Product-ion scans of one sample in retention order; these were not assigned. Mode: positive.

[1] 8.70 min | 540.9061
• mz:200.9514 ab:100
• mz:201.1308 ab:4
• mz:201.9508 ab:7
• mz:242.9403 ab:10
• mz:243.9402 ab:15
• mz:250.8771 ab:8
• mz:305.9201 ab:10
• mz:313.2245 ab:13
• mz:348.2112 ab:15
• mz:355.3106 ab:9
• mz:363.1603 ab:10
• mz:451.3288 ab:10
• mz:471.3029 ab:8
• mz:538.3957 ab:8
• mz:539.3231 ab:12
• mz:539.3659 ab:13

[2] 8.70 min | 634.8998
• mz:158.9648 ab:16
• mz:164.9416 ab:7
• mz:211.1424 ab:7
• mz:226.7957 ab:7
• mz:226.9481 ab:100
• mz:252.1680 ab:7
• mz:289.1518 ab:9
• mz:294.9430 ab:10
• mz:298.1277 ab:8
• mz:364.8995 ab:8
• mz:381.1503 ab:7
• mz:410.4855 ab:7
• mz:424.2851 ab:9
• mz:488.8846 ab:10
• mz:494.5246 ab:10
• mz:502.8846 ab:7
• mz:588.4728 ab:8
• mz:633.3694 ab:7

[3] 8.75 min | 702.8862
• mz:137.0532 ab:12
• mz:178.8518 ab:13
• mz:226.9503 ab:100
• mz:228.9529 ab:12
• mz:294.9351 ab:18
• mz:327.2779 ab:12
• mz:362.9225 ab:22
• mz:397.1444 ab:14
• mz:406.2187 ab:12
• mz:430.9070 ab:20
• mz:430.9373 ab:12
• mz:452.3020 ab:11
• mz:460.1407 ab:13
• mz:477.3888 ab:13
• mz:489.1490 ab:13
• mz:561.1956 ab:23
• mz:567.5073 ab:13
• mz:659.2911 ab:15

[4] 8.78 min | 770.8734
• mz:90.9754 ab:22
• mz:200.9471 ab:16
• mz:226.9515 ab:100
• mz:227.9507 ab:15
• mz:233.1118 ab:14
• mz:272.9445 ab:17
• mz:294.9336 ab:15
• mz:329.1667 ab:18
• mz:362.9263 ab:86
• mz:363.9302 ab:14
• mz:385.2366 ab:17
• mz:430.9178 ab:55
• mz:432.9370 ab:14
• mz:464.1530 ab:16
• mz:474.9429 ab:17
• mz:498.9107 ab:14
• mz:540.8730 ab:14
• mz:704.5192 ab:14

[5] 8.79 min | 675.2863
• mz:158.9649 ab:27
• mz:192.1112 ab:21
• mz:200.9481 ab:75
• mz:202.9802 ab:23
• mz:226.9515 ab:51
• mz:265.9268 ab:24
• mz:268.9439 ab:22
• mz:292.9262 ab:27
• mz:296.2978 ab:28
• mz:336.9244 ab:37
• mz:404.9156 ab:26
• mz:407.1400 ab:100
• mz:408.1464 ab:25
• mz:437.8903 ab:29
• mz:451.3313 ab:21
• mz:459.7801 ab:28
• mz:587.4041 ab:20
• mz:632.2531 ab:21

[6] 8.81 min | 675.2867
• mz:158.9560 ab:25
• mz:200.9514 ab:38
• mz:226.9412 ab:31
• mz:268.9315 ab:20
• mz:274.1454 ab:17
• mz:311.9340 ab:22
• mz:336.9228 ab:38
• mz:337.9292 ab:16
• mz:357.1801 ab:18
• mz:362.9285 ab:17
• mz:375.8947 ab:24
• mz:380.9121 ab:21
• mz:392.3741 ab:16
• mz:404.9195 ab:17
• mz:407.1378 ab:100
• mz:408.1332 ab:27
• mz:446.8945 ab:20
• mz:610.2247 ab:18

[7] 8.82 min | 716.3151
• mz:226.9508 ab:13
• mz:236.9221 ab:14
• mz:242.9385 ab:14
• mz:243.9373 ab:13
• mz:310.9314 ab:18
• mz:378.9206 ab:23
• mz:408.1532 ab:14
• mz:499.3811 ab:16
• mz:533.0183 ab:15
• mz:648.2518 ab:16
• mz:675.2609 ab:100
• mz:676.2678 ab:50
• mz:677.2715 ab:27
• mz:678.2492 ab:15
• mz:693.2900 ab:15
• mz:694.2966 ab:14
• mz:713.4203 ab:14
• mz:713.4841 ab:16

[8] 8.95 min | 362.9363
• mz:149.0226 ab:13
• mz:158.9635 ab:100
• mz:159.9595 ab:15
• mz:160.9603 ab:11
• mz:163.1696 ab:5
• mz:171.0701 ab:14
• mz:203.0542 ab:9
• mz:217.1970 ab:14
• mz:226.9478 ab:22
• mz:326.3702 ab:7
• mz:361.1624 ab:14
• mz:361.2456 ab:15

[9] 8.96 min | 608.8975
• mz:90.9753 ab:18
• mz:129.9843 ab:15
• mz:174.9311 ab:13
• mz:200.9503 ab:100
• mz:201.9497 ab:13
• mz:219.1018 ab:14
• mz:226.9474 ab:15
• mz:242.9490 ab:14
• mz:250.1646 ab:15
• mz:261.1456 ab:15
• mz:329.2529 ab:14
• mz:336.9263 ab:35
• mz:378.9243 ab:15
• mz:386.2759 ab:14
• mz:430.9057 ab:15
• mz:446.9243 ab:17
• mz:602.1940 ab:15
• mz:607.2905 ab:26

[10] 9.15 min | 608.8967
• mz:95.0870 ab:15
• mz:133.0683 ab:11
• mz:158.9623 ab:11
• mz:174.9581 ab:14
• mz:187.1381 ab:11
• mz:200.9517 ab:100
• mz:202.9528 ab:15
• mz:203.0039 ab:14
• mz:226.9537 ab:30
• mz:265.9671 ab:12
• mz:270.9563 ab:14
• mz:273.0406 ab:11
• mz:275.9124 ab:19
• mz:336.9285 ab:35
• mz:352.2490 ab:12
• mz:524.3308 ab:12
• mz:606.2468 ab:11
• mz:606.4422 ab:12

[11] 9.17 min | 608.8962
• mz:137.0509 ab:14
• mz:158.9600 ab:13
• mz:197.9766 ab:12
• mz:200.9516 ab:100
• mz:202.9531 ab:14
• mz:226.9547 ab:29
• mz:270.9868 ab:18
• mz:296.1827 ab:13
• mz:304.9708 ab:14
• mz:336.9201 ab:19
• mz:365.1888 ab:15
• mz:447.9235 ab:13
• mz:531.1566 ab:13
• mz:544.3187 ab:13
• mz:572.3538 ab:11
• mz:606.2075 ab:12
• mz:606.6044 ab:12
• mz:607.3546 ab:18

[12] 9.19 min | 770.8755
• mz:184.0703 ab:12
• mz:200.9499 ab:12
• mz:216.9121 ab:12
• mz:226.9499 ab:100
• mz:234.8958 ab:10
• mz:242.9182 ab:9
• mz:294.9387 ab:13
• mz:300.2030 ab:9
• mz:362.9240 ab:55
• mz:363.9382 ab:9
• mz:379.9151 ab:9
• mz:430.9111 ab:43
• mz:498.9195 ab:11
• mz:573.8770 ab:10
• mz:631.2040 ab:11
• mz:636.5202 ab:9
• mz:767.5859 ab:9
• mz:768.5923 ab:9

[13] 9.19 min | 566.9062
• mz:90.9849 ab:9
• mz:158.9628 ab:35
• mz:173.0779 ab:9
• mz:226.9494 ab:100
• mz:227.9511 ab:10
• mz:228.9524 ab:11
• mz:232.0707 ab:7
• mz:251.1825 ab:7
• mz:294.9380 ab:9
• mz:340.0294 ab:8
• mz:343.2555 ab:8
• mz:348.8942 ab:8
• mz:384.1903 ab:8
• mz:393.2938 ab:7
• mz:394.3009 ab:8
• mz:464.2600 ab:7
• mz:532.3577 ab:8
• mz:538.2244 ab:8

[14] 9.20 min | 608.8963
• mz:116.0503 ab:16
• mz:158.9607 ab:29
• mz:200.9512 ab:100
• mz:201.9542 ab:12
• mz:226.9512 ab:21
• mz:240.1160 ab:14
• mz:242.9213 ab:13
• mz:243.9336 ab:12
• mz:251.0312 ab:13
• mz:265.9673 ab:15
• mz:320.8641 ab:10
• mz:335.0457 ab:13
• mz:336.9235 ab:16
• mz:338.9298 ab:11
• mz:340.3598 ab:10
• mz:538.2239 ab:15
• mz:541.8638 ab:11
• mz:606.4755 ab:16

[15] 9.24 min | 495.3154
• mz:90.9730 ab:21
• mz:153.0452 ab:27
• mz:158.9619 ab:100
• mz:207.0917 ab:21
• mz:226.9473 ab:82
• mz:288.9062 ab:17
• mz:294.9282 ab:21
• mz:319.1535 ab:29
• mz:327.2215 ab:19
• mz:358.2704 ab:26
• mz:381.2953 ab:27
• mz:437.2020 ab:16
• mz:439.2602 ab:25
• mz:450.2270 ab:26
• mz:465.2873 ab:24
• mz:476.2379 ab:30
• mz:492.9380 ab:26
• mz:493.2164 ab:25

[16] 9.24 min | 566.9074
• mz:90.9787 ab:9
• mz:158.9594 ab:46
• mz:174.0759 ab:7
• mz:182.9027 ab:8
• mz:226.9489 ab:100
• mz:227.9533 ab:11
• mz:239.9544 ab:7
• mz:294.9275 ab:8
• mz:301.1504 ab:9
• mz:362.8507 ab:10
• mz:363.9167 ab:9
• mz:394.2909 ab:9
• mz:413.2575 ab:8
• mz:449.7204 ab:8
• mz:504.2291 ab:7
• mz:506.2518 ab:8
• mz:565.2698 ab:8
• mz:565.2847 ab:9

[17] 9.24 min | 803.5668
• mz:158.9636 ab:7
• mz:159.9713 ab:8
• mz:226.9512 ab:13
• mz:239.9667 ab:13
• mz:301.1314 ab:6
• mz:306.0782 ab:6
• mz:310.9231 ab:6
• mz:362.9176 ab:9
• mz:391.3208 ab:8
• mz:394.3085 ab:6
• mz:404.9011 ab:7
• mz:411.4752 ab:7
• mz:413.2643 ab:100
• mz:414.2605 ab:30
• mz:415.2711 ab:6
• mz:498.8959 ab:8
• mz:671.2161 ab:6
• mz:800.5004 ab:8

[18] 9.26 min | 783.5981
• mz:154.1215 ab:14
• mz:223.1804 ab:16
• mz:226.9504 ab:44
• mz:301.1972 ab:14
• mz:336.9291 ab:12
• mz:389.3493 ab:13
• mz:393.2935 ab:100
• mz:393.9101 ab:13
• mz:394.3061 ab:19
• mz:413.2665 ab:32
• mz:414.2687 ab:17
• mz:417.3605 ab:15
• mz:430.8940 ab:13
• mz:446.8923 ab:17
• mz:469.9200 ab:16
• mz:514.8901 ab:21
• mz:545.1260 ab:12
• mz:779.5372 ab:13

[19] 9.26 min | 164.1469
• mz:106.0639 ab:8
• mz:107.0704 ab:15
• mz:121.0823 ab:8
• mz:122.0896 ab:6
• mz:124.0741 ab:6
• mz:134.0943 ab:21
• mz:135.1037 ab:100
• mz:136.1085 ab:19
• mz:148.1151 ab:9
• mz:149.1197 ab:21
• mz:164.1430 ab:11

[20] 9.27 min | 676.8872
• mz:157.0183 ab:16
• mz:198.2312 ab:18
• mz:199.0699 ab:22
• mz:200.9514 ab:100
• mz:201.9557 ab:24
• mz:226.9485 ab:40
• mz:249.1524 ab:16
• mz:268.9284 ab:16
• mz:280.8963 ab:16
• mz:289.1564 ab:19
• mz:310.9250 ab:20
• mz:311.9294 ab:19
• mz:336.9243 ab:24
• mz:338.9370 ab:17
• mz:388.8586 ab:16
• mz:407.9207 ab:19
• mz:522.3311 ab:19
• mz:586.8464 ab:17

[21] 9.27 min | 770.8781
• mz:125.9413 ab:17
• mz:150.1235 ab:16
• mz:158.9615 ab:32
• mz:184.0739 ab:15
• mz:226.9506 ab:100
• mz:227.9629 ab:13
• mz:291.2265 ab:15
• mz:295.9494 ab:14
• mz:352.8836 ab:15
• mz:362.9193 ab:77
• mz:363.9258 ab:14
• mz:430.9103 ab:34
• mz:463.4118 ab:14
• mz:489.0383 ab:14
• mz:600.1505 ab:14
• mz:647.4329 ab:15
• mz:657.2789 ab:14
• mz:767.5149 ab:18

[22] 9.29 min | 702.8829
• mz:158.9612 ab:12
• mz:174.9525 ab:7
• mz:216.9305 ab:8
• mz:226.9490 ab:100
• mz:227.9536 ab:7
• mz:265.9601 ab:7
• mz:293.8645 ab:9
• mz:294.8582 ab:7
• mz:294.9410 ab:12
• mz:299.1902 ab:8
• mz:352.9171 ab:7
• mz:362.9217 ab:21
• mz:375.9187 ab:7
• mz:393.3014 ab:9
• mz:425.5072 ab:7
• mz:430.9192 ab:12
• mz:433.2644 ab:9
• mz:620.4999 ab:7

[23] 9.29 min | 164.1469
• mz:120.0552 ab:11
• mz:120.0784 ab:23
• mz:121.0867 ab:12
• mz:134.0017 ab:13
• mz:134.0941 ab:48
• mz:135.1031 ab:100
• mz:136.1029 ab:17
• mz:146.0976 ab:13
• mz:148.1088 ab:16
• mz:149.1175 ab:24
• mz:162.1241 ab:11

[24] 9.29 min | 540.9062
• mz:159.1151 ab:13
• mz:195.0913 ab:10
• mz:197.9762 ab:9
• mz:198.9575 ab:12
• mz:200.9503 ab:100
• mz:226.9490 ab:30
• mz:243.9400 ab:9
• mz:282.3157 ab:11
• mz:295.1214 ab:12
• mz:344.2668 ab:10
• mz:356.2488 ab:15
• mz:414.2599 ab:10
• mz:471.2635 ab:10
• mz:477.2620 ab:9
• mz:490.8399 ab:9
• mz:520.5904 ab:13
• mz:538.5956 ab:17
• mz:539.3292 ab:11

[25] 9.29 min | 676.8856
• mz:158.9661 ab:15
• mz:200.9511 ab:28
• mz:226.9527 ab:61
• mz:331.1086 ab:17
• mz:336.9275 ab:100
• mz:337.9261 ab:12
• mz:347.1791 ab:16
• mz:404.9147 ab:62
• mz:406.9073 ab:15
• mz:472.9043 ab:31
• mz:534.2010 ab:16
• mz:535.5451 ab:13
• mz:540.9001 ab:28
• mz:583.9668 ab:14
• mz:607.1917 ab:13
• mz:622.3257 ab:17
• mz:650.8809 ab:14
• mz:673.4288 ab:14

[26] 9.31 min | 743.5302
• mz:158.9618 ab:31
• mz:200.9509 ab:51
• mz:226.9417 ab:59
• mz:294.9315 ab:35
• mz:336.9273 ab:100
• mz:337.9404 ab:27
• mz:373.2756 ab:25
• mz:404.9193 ab:56
• mz:413.2713 ab:23
• mz:434.8931 ab:25
• mz:439.2786 ab:31
• mz:446.9073 ab:32
• mz:471.0207 ab:24
• mz:537.2818 ab:29
• mz:551.7338 ab:24
• mz:604.4963 ab:25
• mz:708.8511 ab:29
• mz:741.4910 ab:27

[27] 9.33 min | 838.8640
• mz:158.9676 ab:16
• mz:174.9310 ab:10
• mz:200.9467 ab:11
• mz:226.9495 ab:78
• mz:294.9344 ab:18
• mz:362.9240 ab:78
• mz:362.9732 ab:9
• mz:388.9595 ab:11
• mz:413.2670 ab:13
• mz:430.9089 ab:100
• mz:430.9565 ab:12
• mz:431.9010 ab:13
• mz:492.5686 ab:10
• mz:498.9009 ab:28
• mz:500.9088 ab:10
• mz:513.1550 ab:11
• mz:565.1227 ab:10
• mz:566.8937 ab:12

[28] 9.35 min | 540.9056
• mz:131.0826 ab:12
• mz:133.9785 ab:9
• mz:135.0009 ab:11
• mz:158.9609 ab:13
• mz:193.1556 ab:9
• mz:197.9732 ab:10
• mz:200.9495 ab:100
• mz:201.0993 ab:12
• mz:226.9458 ab:14
• mz:310.9281 ab:10
• mz:337.8565 ab:14
• mz:354.2003 ab:9
• mz:378.9070 ab:8
• mz:441.2333 ab:10
• mz:481.2873 ab:10
• mz:522.4357 ab:8
• mz:538.4038 ab:13
• mz:538.5892 ab:12

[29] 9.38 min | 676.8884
• mz:135.0774 ab:17
• mz:200.9509 ab:62
• mz:226.9514 ab:18
• mz:226.9933 ab:19
• mz:268.9352 ab:17
• mz:336.9246 ab:100
• mz:362.9362 ab:18
• mz:394.2972 ab:20
• mz:403.3271 ab:17
• mz:404.9127 ab:54
• mz:405.9255 ab:17
• mz:408.8376 ab:20
• mz:469.9165 ab:20
• mz:472.9050 ab:64
• mz:473.9677 ab:18
• mz:579.8859 ab:17
• mz:609.4841 ab:17
• mz:641.4105 ab:24

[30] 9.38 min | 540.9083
• mz:129.9856 ab:9
• mz:158.9607 ab:19
• mz:173.0780 ab:8
• mz:197.9650 ab:9
• mz:200.9508 ab:100
• mz:201.9585 ab:11
• mz:216.9217 ab:12
• mz:226.9468 ab:17
• mz:227.9478 ab:13
• mz:235.1309 ab:10
• mz:310.9170 ab:9
• mz:311.2970 ab:8
• mz:316.8804 ab:9
• mz:322.1740 ab:9
• mz:336.9356 ab:9
• mz:362.9514 ab:10
• mz:405.1037 ab:9
• mz:407.2657 ab:8

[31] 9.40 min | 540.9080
• mz:90.9754 ab:10
• mz:129.9825 ab:9
• mz:148.9571 ab:11
• mz:158.9628 ab:8
• mz:164.9183 ab:10
• mz:197.9749 ab:9
• mz:200.9519 ab:100
• mz:201.9544 ab:10
• mz:202.9607 ab:8
• mz:226.9489 ab:20
• mz:268.9738 ab:9
• mz:273.8592 ab:10
• mz:310.9176 ab:13
• mz:333.0922 ab:10
• mz:407.3577 ab:13
• mz:522.2076 ab:9
• mz:538.6117 ab:10
• mz:539.2724 ab:9

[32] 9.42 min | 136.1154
• mz:91.0572 ab:7
• mz:92.0511 ab:8
• mz:93.0697 ab:9
• mz:94.0630 ab:8
• mz:105.0578 ab:9
• mz:106.0629 ab:8
• mz:117.0777 ab:8
• mz:118.0656 ab:22
• mz:119.0715 ab:19
• mz:119.9854 ab:10
• mz:120.0803 ab:39
• mz:120.1249 ab:4
• mz:121.0889 ab:100
• mz:122.0923 ab:18
• mz:123.0369 ab:5
• mz:124.0709 ab:8
• mz:134.0948 ab:32
• mz:136.1117 ab:17

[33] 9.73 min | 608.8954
• mz:129.9856 ab:11
• mz:135.0022 ab:12
• mz:160.9695 ab:10
• mz:200.9518 ab:82
• mz:226.9515 ab:48
• mz:242.9298 ab:10
• mz:311.9321 ab:9
• mz:320.9634 ab:11
• mz:336.9292 ab:100
• mz:336.9621 ab:11
• mz:338.9341 ab:12
• mz:362.9282 ab:14
• mz:378.9185 ab:13
• mz:404.9179 ab:32
• mz:451.9074 ab:13
• mz:472.9411 ab:11
• mz:577.4015 ab:13
• mz:606.5399 ab:10

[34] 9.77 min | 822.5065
• mz:158.9637 ab:34
• mz:173.0855 ab:29
• mz:200.9863 ab:34
• mz:226.9543 ab:100
• mz:243.9388 ab:35
• mz:265.9600 ab:44
• mz:335.1546 ab:34
• mz:362.9290 ab:40
• mz:393.2895 ab:35
• mz:446.8930 ab:36
• mz:457.3344 ab:27
• mz:480.9334 ab:32
• mz:498.8967 ab:34
• mz:539.2535 ab:29
• mz:540.9047 ab:29
• mz:608.8909 ab:30
• mz:734.8314 ab:29
• mz:808.8392 ab:32

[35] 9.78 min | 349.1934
• mz:111.0817 ab:100
• mz:218.0425 ab:88
• mz:289.8486 ab:35
• mz:302.2371 ab:94

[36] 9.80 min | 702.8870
• mz:122.9206 ab:5
• mz:140.9557 ab:5
• mz:158.9630 ab:14
• mz:226.9513 ab:100
• mz:227.9527 ab:8
• mz:294.8768 ab:4
• mz:294.9402 ab:16
• mz:305.2500 ab:4
• mz:362.9286 ab:33
• mz:364.1221 ab:4
• mz:430.9162 ab:19
• mz:496.8175 ab:4
• mz:498.9076 ab:9
• mz:592.8721 ab:4
• mz:638.2894 ab:5
• mz:639.2987 ab:4
• mz:699.5190 ab:4
• mz:700.6495 ab:4

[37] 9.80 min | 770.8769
• mz:158.9642 ab:6
• mz:164.9142 ab:7
• mz:226.9514 ab:100
• mz:294.9343 ab:13
• mz:362.9276 ab:54
• mz:364.9923 ab:5
• mz:374.2286 ab:5
• mz:378.9172 ab:5
• mz:393.2962 ab:5
• mz:405.1339 ab:5
• mz:430.9176 ab:24
• mz:458.2020 ab:5
• mz:496.8530 ab:6
• mz:498.9027 ab:14
• mz:499.8936 ab:5
• mz:566.8858 ab:6
• mz:634.8965 ab:7
• mz:700.2560 ab:5

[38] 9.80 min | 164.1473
• mz:53.0841 ab:6
• mz:106.0603 ab:11
• mz:117.0676 ab:13
• mz:120.0814 ab:25
• mz:121.0863 ab:20
• mz:133.0916 ab:19
• mz:134.0958 ab:78
• mz:135.1042 ab:100
• mz:135.9631 ab:4
• mz:136.1045 ab:9
• mz:136.8487 ab:8
• mz:146.0767 ab:12
• mz:147.0791 ab:10
• mz:148.0752 ab:12
• mz:148.1103 ab:33
• mz:149.1188 ab:26
• mz:162.1275 ab:9
• mz:164.1464 ab:33

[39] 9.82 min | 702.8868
• mz:90.9775 ab:4
• mz:158.9632 ab:9
• mz:200.9551 ab:6
• mz:226.9510 ab:100
• mz:227.9489 ab:7
• mz:228.9572 ab:9
• mz:269.1476 ab:4
• mz:294.9380 ab:13
• mz:296.9402 ab:4
• mz:353.9168 ab:5
• mz:362.8422 ab:6
• mz:362.9272 ab:37
• mz:368.8873 ab:4
• mz:420.8750 ab:5
• mz:430.9126 ab:8
• mz:498.3178 ab:5
• mz:637.2694 ab:4
• mz:676.8482 ab:4

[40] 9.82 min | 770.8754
• mz:187.9120 ab:7
• mz:226.9503 ab:100
• mz:227.9573 ab:8
• mz:294.9394 ab:27
• mz:362.9263 ab:81
• mz:363.9236 ab:20
• mz:364.9274 ab:8
• mz:366.9557 ab:8
• mz:391.3554 ab:7
• mz:404.9123 ab:8
• mz:430.9150 ab:47
• mz:458.9719 ab:8
• mz:496.1595 ab:7
• mz:498.8938 ab:10
• mz:566.8853 ab:11
• mz:596.9768 ab:7
• mz:767.4611 ab:8
• mz:768.6021 ab:7

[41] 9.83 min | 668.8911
• mz:130.0074 ab:14
• mz:135.0522 ab:16
• mz:158.9639 ab:30
• mz:218.1050 ab:14
• mz:226.9507 ab:100
• mz:227.9543 ab:15
• mz:306.2094 ab:13
• mz:328.9147 ab:18
• mz:362.9264 ab:47
• mz:379.9006 ab:14
• mz:421.9221 ab:15
• mz:430.9176 ab:18
• mz:498.8911 ab:16
• mz:564.8604 ab:13
• mz:566.9042 ab:14
• mz:603.3884 ab:13
• mz:635.8643 ab:17
• mz:653.3470 ab:14

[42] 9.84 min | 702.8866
• mz:158.9628 ab:18
• mz:184.0761 ab:5
• mz:216.0749 ab:4
• mz:226.9500 ab:100
• mz:228.9851 ab:4
• mz:293.2330 ab:4
• mz:294.9383 ab:12
• mz:343.0043 ab:5
• mz:362.9242 ab:52
• mz:363.0036 ab:4
• mz:363.9940 ab:5
• mz:383.1488 ab:5
• mz:400.2743 ab:4
• mz:430.9115 ab:20
• mz:524.8481 ab:4
• mz:557.8651 ab:4
• mz:566.8898 ab:5
• mz:637.5117 ab:4

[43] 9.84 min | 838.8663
• mz:90.9980 ab:9
• mz:158.9632 ab:10
• mz:226.9499 ab:63
• mz:294.9340 ab:31
• mz:359.8708 ab:9
• mz:362.9229 ab:81
• mz:363.9294 ab:13
• mz:421.0880 ab:11
• mz:430.9125 ab:100
• mz:431.9192 ab:15
• mz:432.9189 ab:11
• mz:439.2284 ab:9
• mz:498.9019 ab:15
• mz:499.8837 ab:9
• mz:524.8093 ab:9
• mz:566.8944 ab:25
• mz:567.8987 ab:11
• mz:634.8961 ab:9

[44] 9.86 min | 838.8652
• mz:158.9622 ab:15
• mz:226.9502 ab:65
• mz:244.9545 ab:8
• mz:265.9603 ab:9
• mz:294.9384 ab:18
• mz:342.1065 ab:8
• mz:362.9296 ab:71
• mz:401.9297 ab:8
• mz:430.9162 ab:100
• mz:431.9151 ab:11
• mz:489.9016 ab:9
• mz:498.9040 ab:47
• mz:558.8591 ab:8
• mz:566.8873 ab:14
• mz:634.8767 ab:14
• mz:635.8886 ab:8
• mz:769.6947 ab:9
• mz:777.1944 ab:8

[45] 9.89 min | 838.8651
• mz:189.0149 ab:15
• mz:226.9468 ab:44
• mz:226.9806 ab:13
• mz:227.9531 ab:16
• mz:294.9348 ab:25
• mz:362.9214 ab:49
• mz:430.9124 ab:100
• mz:431.9130 ab:13
• mz:438.9361 ab:17
• mz:497.8653 ab:17
• mz:498.9024 ab:77
• mz:500.9065 ab:20
• mz:566.8837 ab:84
• mz:634.8712 ab:39
• mz:635.8863 ab:15
• mz:660.4031 ab:14
• mz:702.8569 ab:77
• mz:770.8452 ab:23

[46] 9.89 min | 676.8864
• mz:200.9500 ab:35
• mz:226.9488 ab:58
• mz:265.9560 ab:16
• mz:301.1616 ab:13
• mz:336.9250 ab:100
• mz:362.9215 ab:22
• mz:402.9423 ab:21
• mz:404.9147 ab:65
• mz:430.9094 ab:13
• mz:432.8944 ab:15
• mz:447.9086 ab:14
• mz:472.9023 ab:21
• mz:473.8579 ab:14
• mz:474.9112 ab:13
• mz:498.9139 ab:13
• mz:540.8881 ab:13
• mz:584.3642 ab:16
• mz:606.4005 ab:15

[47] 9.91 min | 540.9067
• mz:129.9858 ab:14
• mz:130.9867 ab:8
• mz:132.9620 ab:9
• mz:132.9827 ab:9
• mz:158.9631 ab:8
• mz:163.0677 ab:10
• mz:173.0801 ab:9
• mz:175.9564 ab:14
• mz:197.9739 ab:20
• mz:200.9490 ab:100
• mz:201.0623 ab:11
• mz:203.0624 ab:8
• mz:226.9485 ab:27
• mz:265.9521 ab:10
• mz:266.9892 ab:8
• mz:312.8220 ab:14
• mz:379.8988 ab:9
• mz:405.9001 ab:8

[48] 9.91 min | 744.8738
• mz:158.9644 ab:32
• mz:200.9495 ab:36
• mz:201.9522 ab:23
• mz:202.9518 ab:23
• mz:226.9512 ab:72
• mz:265.9555 ab:54
• mz:294.9348 ab:22
• mz:301.2204 ab:18
• mz:311.2645 ab:20
• mz:333.9513 ab:21
• mz:336.8543 ab:18
• mz:336.9218 ab:100
• mz:352.9082 ab:20
• mz:404.9098 ab:43
• mz:407.9516 ab:20
• mz:430.8979 ab:24
• mz:472.9089 ab:22
• mz:498.8917 ab:18

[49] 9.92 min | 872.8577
• mz:158.9590 ab:16
• mz:226.9501 ab:100
• mz:227.9472 ab:17
• mz:242.9239 ab:26
• mz:267.1486 ab:16
• mz:294.9359 ab:14
• mz:430.9105 ab:24
• mz:448.2669 ab:19
• mz:566.8742 ab:23
• mz:567.8924 ab:14
• mz:598.8671 ab:14
• mz:634.8799 ab:17
• mz:667.8298 ab:16
• mz:675.3495 ab:16
• mz:736.8527 ab:19
• mz:738.7580 ab:20
• mz:869.4898 ab:15
• mz:869.7128 ab:16

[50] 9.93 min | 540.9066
• mz:158.9624 ab:21
• mz:175.0332 ab:9
• mz:184.9001 ab:6
• mz:197.9715 ab:18
• mz:200.9488 ab:100
• mz:216.9147 ab:8
• mz:226.9494 ab:8
• mz:226.9831 ab:8
• mz:264.1151 ab:7
• mz:265.9629 ab:8
• mz:270.9707 ab:7
• mz:281.1517 ab:11
• mz:310.9163 ab:7
• mz:362.9109 ab:7
• mz:383.2646 ab:8
• mz:441.1981 ab:7
• mz:497.3093 ab:8
• mz:538.5763 ab:17

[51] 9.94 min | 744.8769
• mz:158.9617 ab:23
• mz:265.9595 ab:17
• mz:294.9387 ab:31
• mz:336.9251 ab:18
• mz:362.9219 ab:25
• mz:404.9131 ab:29
• mz:469.9188 ab:29
• mz:472.8985 ab:100
• mz:473.9068 ab:18
• mz:537.8980 ab:17
• mz:540.8949 ab:32
• mz:558.5359 ab:18
• mz:566.8779 ab:16
• mz:582.8677 ab:26
• mz:608.8610 ab:17
• mz:608.8783 ab:34
• mz:673.5699 ab:20
• mz:711.6227 ab:17

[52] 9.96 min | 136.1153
• mz:87.1007 ab:7
• mz:91.0523 ab:5
• mz:93.0594 ab:6
• mz:94.0639 ab:6
• mz:95.0741 ab:6
• mz:103.0510 ab:6
• mz:105.0649 ab:5
• mz:106.0627 ab:37
• mz:107.0673 ab:7
• mz:116.0859 ab:7
• mz:117.0571 ab:6
• mz:118.0626 ab:6
• mz:119.0725 ab:6
• mz:120.0785 ab:35
• mz:121.0864 ab:100
• mz:122.0899 ab:20
• mz:134.0909 ab:17

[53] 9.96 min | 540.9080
• mz:158.9613 ab:24
• mz:174.9558 ab:19
• mz:197.9703 ab:24
• mz:200.9482 ab:100
• mz:202.9530 ab:12
• mz:226.9441 ab:31
• mz:228.9621 ab:16
• mz:243.9497 ab:13
• mz:265.9596 ab:14
• mz:266.9610 ab:12
• mz:267.1009 ab:12
• mz:268.9385 ab:14
• mz:270.2685 ab:14
• mz:291.8893 ab:14
• mz:330.1497 ab:12
• mz:383.2156 ab:11
• mz:424.8090 ab:12
• mz:537.5789 ab:20

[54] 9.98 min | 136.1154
• mz:91.0548 ab:7
• mz:93.0589 ab:7
• mz:94.0609 ab:6
• mz:94.0783 ab:5
• mz:95.0711 ab:6
• mz:102.0483 ab:5
• mz:105.0560 ab:8
• mz:106.0646 ab:18
• mz:107.0750 ab:13
• mz:108.0838 ab:6
• mz:109.0813 ab:6
• mz:115.0535 ab:6
• mz:120.0802 ab:77
• mz:121.0878 ab:100
• mz:122.0918 ab:15
• mz:124.0764 ab:7
• mz:134.0956 ab:27
• mz:136.1116 ab:49

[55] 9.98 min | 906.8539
• mz:226.9510 ab:100
• mz:277.1822 ab:16
• mz:294.9327 ab:18
• mz:362.9241 ab:66
• mz:363.9333 ab:12
• mz:364.9250 ab:12
• mz:430.9112 ab:91
• mz:498.9039 ab:57
• mz:565.3359 ab:14
• mz:566.8834 ab:33
• mz:569.9021 ab:15
• mz:634.8627 ab:36
• mz:635.8969 ab:20
• mz:636.8960 ab:12
• mz:760.8287 ab:12
• mz:770.8525 ab:19
• mz:875.0803 ab:13
• mz:898.7997 ab:14

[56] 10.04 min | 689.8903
• mz:150.1250 ab:25
• mz:158.9638 ab:33
• mz:200.9573 ab:26
• mz:226.9477 ab:100
• mz:294.9342 ab:21
• mz:336.9295 ab:36
• mz:362.9269 ab:37
• mz:420.8858 ab:20
• mz:430.9129 ab:25
• mz:437.1860 ab:21
• mz:487.9406 ab:21
• mz:488.8731 ab:20
• mz:540.8960 ab:37
• mz:608.8757 ab:29
• mz:609.8940 ab:22
• mz:634.7816 ab:19
• mz:674.0094 ab:19
• mz:687.5988 ab:19

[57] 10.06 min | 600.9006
• mz:158.9631 ab:36
• mz:200.9525 ab:21
• mz:226.9505 ab:100
• mz:265.9597 ab:13
• mz:336.9304 ab:12
• mz:362.9197 ab:39
• mz:393.9095 ab:13
• mz:397.2384 ab:13
• mz:430.9081 ab:61
• mz:431.9387 ab:11
• mz:432.9241 ab:12
• mz:434.9763 ab:15
• mz:437.1748 ab:15
• mz:462.8756 ab:12
• mz:498.9044 ab:12
• mz:545.3203 ab:12
• mz:558.5474 ab:20
• mz:598.4014 ab:12

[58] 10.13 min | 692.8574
• mz:146.0827 ab:18
• mz:158.9592 ab:22
• mz:200.9503 ab:48
• mz:216.9182 ab:21
• mz:226.9484 ab:100
• mz:243.9423 ab:17
• mz:269.9435 ab:18
• mz:279.9655 ab:21
• mz:293.1578 ab:16
• mz:336.9221 ab:43
• mz:342.8714 ab:18
• mz:350.9410 ab:17
• mz:352.8940 ab:56
• mz:354.9042 ab:18
• mz:366.9081 ab:17
• mz:472.8979 ab:18
• mz:540.8928 ab:17
• mz:623.2573 ab:20

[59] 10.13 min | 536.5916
• mz:90.9752 ab:30
• mz:121.0994 ab:24
• mz:129.9866 ab:59
• mz:145.0958 ab:25
• mz:158.9653 ab:61
• mz:159.1121 ab:25
• mz:162.1287 ab:24
• mz:166.9998 ab:26
• mz:172.1205 ab:26
• mz:197.9730 ab:100
• mz:200.9517 ab:38
• mz:217.1996 ab:30
• mz:226.9438 ab:38
• mz:275.1644 ab:30
• mz:313.8788 ab:28
• mz:323.1526 ab:27
• mz:331.0135 ab:37
• mz:517.3109 ab:25

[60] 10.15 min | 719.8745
• mz:158.9617 ab:29
• mz:175.9622 ab:23
• mz:200.9458 ab:17
• mz:226.9499 ab:100
• mz:232.8932 ab:17
• mz:243.9396 ab:40
• mz:294.9352 ab:16
• mz:336.9302 ab:29
• mz:351.2293 ab:18
• mz:356.9178 ab:16
• mz:362.9223 ab:18
• mz:378.9017 ab:18
• mz:401.9335 ab:15
• mz:430.9064 ab:23
• mz:462.8635 ab:17
• mz:472.9085 ab:19
• mz:514.8756 ab:16
• mz:516.8917 ab:16

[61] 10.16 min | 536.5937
• mz:90.9777 ab:37
• mz:129.9886 ab:37
• mz:142.9348 ab:43
• mz:158.9641 ab:43
• mz:162.9437 ab:45
• mz:197.9736 ab:76
• mz:200.9444 ab:43
• mz:221.9690 ab:37
• mz:227.9449 ab:48
• mz:265.9588 ab:100
• mz:267.0583 ab:50
• mz:308.1099 ab:36
• mz:340.3601 ab:35
• mz:349.1883 ab:33
• mz:381.8109 ab:34
• mz:471.0692 ab:34
• mz:492.9499 ab:41
• mz:533.3643 ab:38

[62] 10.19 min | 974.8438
• mz:158.9628 ab:13
• mz:226.9503 ab:51
• mz:265.9519 ab:25
• mz:294.9573 ab:20
• mz:336.9247 ab:11
• mz:362.9244 ab:32
• mz:430.8485 ab:12
• mz:430.9151 ab:100
• mz:498.8968 ab:42
• mz:566.8935 ab:32
• mz:634.8870 ab:35
• mz:702.8688 ab:19
• mz:703.8962 ab:13
• mz:797.6443 ab:15
• mz:829.8440 ab:14
• mz:837.6593 ab:12
• mz:838.8174 ab:19
• mz:862.3066 ab:12

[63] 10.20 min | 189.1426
• mz:108.9028 ab:8
• mz:132.0781 ab:10
• mz:134.0948 ab:100
• mz:135.0993 ab:18
• mz:135.9044 ab:5
• mz:144.0816 ab:16
• mz:146.0976 ab:15
• mz:146.1385 ab:14
• mz:149.1193 ab:35
• mz:150.1189 ab:13
• mz:159.0850 ab:11
• mz:160.1108 ab:23
• mz:161.1222 ab:14
• mz:174.1148 ab:29
• mz:175.1131 ab:12

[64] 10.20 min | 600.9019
• mz:123.9370 ab:11
• mz:158.9634 ab:38
• mz:200.9506 ab:14
• mz:226.9488 ab:100
• mz:227.9552 ab:26
• mz:294.9470 ab:10
• mz:317.1710 ab:15
• mz:329.2426 ab:11
• mz:358.8643 ab:10
• mz:361.3531 ab:12
• mz:362.9220 ab:23
• mz:394.8942 ab:14
• mz:430.9270 ab:10
• mz:504.8587 ab:11
• mz:524.3981 ab:14
• mz:524.8767 ab:12
• mz:558.5729 ab:16
• mz:599.3997 ab:11

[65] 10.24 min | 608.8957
• mz:97.0650 ab:19
• mz:158.9590 ab:26
• mz:184.9772 ab:13
• mz:200.9519 ab:79
• mz:265.9608 ab:52
• mz:267.9606 ab:14
• mz:268.9384 ab:13
• mz:270.9682 ab:12
• mz:285.9428 ab:13
• mz:321.1219 ab:15
• mz:336.9271 ab:100
• mz:338.9120 ab:14
• mz:362.9305 ab:28
• mz:404.9154 ab:49
• mz:430.9132 ab:12
• mz:430.9388 ab:13
• mz:440.9548 ab:13
• mz:547.9417 ab:12

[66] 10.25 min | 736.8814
• mz:200.9549 ab:29
• mz:218.9197 ab:18
• mz:226.9502 ab:100
• mz:227.9525 ab:15
• mz:228.9561 ab:15
• mz:294.9359 ab:27
• mz:308.9495 ab:16
• mz:362.9215 ab:36
• mz:367.1122 ab:17
• mz:393.9308 ab:16
• mz:430.9213 ab:35
• mz:497.9080 ab:15
• mz:511.9276 ab:16
• mz:545.0622 ab:21
• mz:634.8747 ab:17
• mz:702.8716 ab:23
• mz:703.8610 ab:18
• mz:733.5295 ab:18

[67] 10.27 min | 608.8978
• mz:107.9734 ab:11
• mz:129.9868 ab:13
• mz:142.9375 ab:11
• mz:158.9612 ab:21
• mz:164.9163 ab:11
• mz:200.9508 ab:100
• mz:201.9680 ab:11
• mz:218.9171 ab:11
• mz:226.9510 ab:54
• mz:229.9570 ab:13
• mz:243.9447 ab:20
• mz:265.9587 ab:13
• mz:311.1469 ab:10
• mz:336.9272 ab:35
• mz:399.8743 ab:12
• mz:407.2306 ab:15
• mz:469.9565 ab:16
• mz:605.3654 ab:12

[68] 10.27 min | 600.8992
• mz:109.1005 ab:12
• mz:158.9598 ab:31
• mz:159.9677 ab:13
• mz:200.9562 ab:13
• mz:226.9498 ab:100
• mz:227.9514 ab:14
• mz:265.9575 ab:20
• mz:294.9354 ab:12
• mz:329.2398 ab:11
• mz:362.9284 ab:17
• mz:398.8836 ab:12
• mz:430.9123 ab:33
• mz:498.9221 ab:15
• mz:536.4219 ab:12
• mz:558.5511 ab:25
• mz:559.5579 ab:12
• mz:598.4077 ab:22
• mz:599.1918 ab:12

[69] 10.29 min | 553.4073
• mz:109.1025 ab:7
• mz:144.9886 ab:7
• mz:158.9627 ab:18
• mz:178.0914 ab:8
• mz:200.9512 ab:11
• mz:216.9184 ab:10
• mz:226.9519 ab:13
• mz:233.1428 ab:6
• mz:271.2282 ab:6
• mz:313.1805 ab:100
• mz:314.1818 ab:24
• mz:315.1734 ab:15
• mz:336.9308 ab:12
• mz:339.2014 ab:7
• mz:341.3748 ab:8
• mz:354.9772 ab:7
• mz:511.3286 ab:8
• mz:551.3458 ab:7

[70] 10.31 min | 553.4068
• mz:129.9841 ab:34
• mz:161.1294 ab:11
• mz:197.9714 ab:10
• mz:200.9491 ab:10
• mz:226.9467 ab:35
• mz:263.1949 ab:17
• mz:265.9648 ab:11
• mz:298.9177 ab:12
• mz:307.2294 ab:11
• mz:313.1780 ab:100
• mz:315.1850 ab:21
• mz:336.2594 ab:9
• mz:336.9366 ab:17
• mz:338.9435 ab:11
• mz:371.2442 ab:11
• mz:494.0230 ab:11
• mz:551.3631 ab:10
• mz:551.4170 ab:10

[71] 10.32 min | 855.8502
• mz:158.9595 ab:18
• mz:226.9495 ab:100
• mz:243.9428 ab:17
• mz:246.7638 ab:17
• mz:310.9242 ab:31
• mz:316.9612 ab:19
• mz:336.9254 ab:35
• mz:337.9293 ab:19
• mz:362.9227 ab:69
• mz:363.9371 ab:18
• mz:378.9193 ab:23
• mz:430.9081 ab:25
• mz:446.8987 ab:37
• mz:447.9021 ab:30
• mz:530.8793 ab:20
• mz:553.3991 ab:19
• mz:787.2781 ab:19
• mz:853.5763 ab:22

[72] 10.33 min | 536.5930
• mz:105.0738 ab:46
• mz:129.9863 ab:64
• mz:158.9624 ab:100
• mz:162.1387 ab:46
• mz:171.1192 ab:50
• mz:194.9933 ab:46
• mz:197.9756 ab:72
• mz:200.9521 ab:59
• mz:203.0622 ab:40
• mz:255.2163 ab:48
• mz:265.9599 ab:88
• mz:281.2956 ab:43
• mz:340.3367 ab:46
• mz:397.7890 ab:40
• mz:399.2988 ab:43
• mz:408.7918 ab:43
• mz:431.1650 ab:41
• mz:534.3784 ab:42

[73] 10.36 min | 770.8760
• mz:200.9481 ab:6
• mz:226.9516 ab:100
• mz:227.9519 ab:6
• mz:228.9546 ab:6
• mz:294.9403 ab:7
• mz:336.9262 ab:8
• mz:362.9259 ab:68
• mz:363.9323 ab:7
• mz:364.9236 ab:5
• mz:430.9125 ab:35
• mz:431.9241 ab:9
• mz:490.8863 ab:5
• mz:491.3406 ab:5
• mz:498.9064 ab:10
• mz:502.8803 ab:5
• mz:566.8828 ab:6
• mz:634.8617 ab:7
• mz:679.8721 ab:5

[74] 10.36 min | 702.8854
• mz:158.9640 ab:13
• mz:216.9238 ab:4
• mz:226.9503 ab:100
• mz:227.9548 ab:5
• mz:252.9597 ab:3
• mz:265.9611 ab:3
• mz:294.9392 ab:24
• mz:322.3041 ab:4
• mz:362.9282 ab:35
• mz:363.9223 ab:5
• mz:425.2054 ab:3
• mz:430.9135 ab:11
• mz:485.3592 ab:3
• mz:498.9003 ab:4
• mz:566.8218 ab:4
• mz:566.8949 ab:4
• mz:677.8860 ab:4
• mz:700.6718 ab:4

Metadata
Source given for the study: Scleractinia
MS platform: maXis
Preparation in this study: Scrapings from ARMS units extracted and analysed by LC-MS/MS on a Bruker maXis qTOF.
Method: maXis qTOF LC-MS
Material: ARMS unit scrapings
Setting: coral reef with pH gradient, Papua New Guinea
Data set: Papua New Guinea pH gradient ARMS
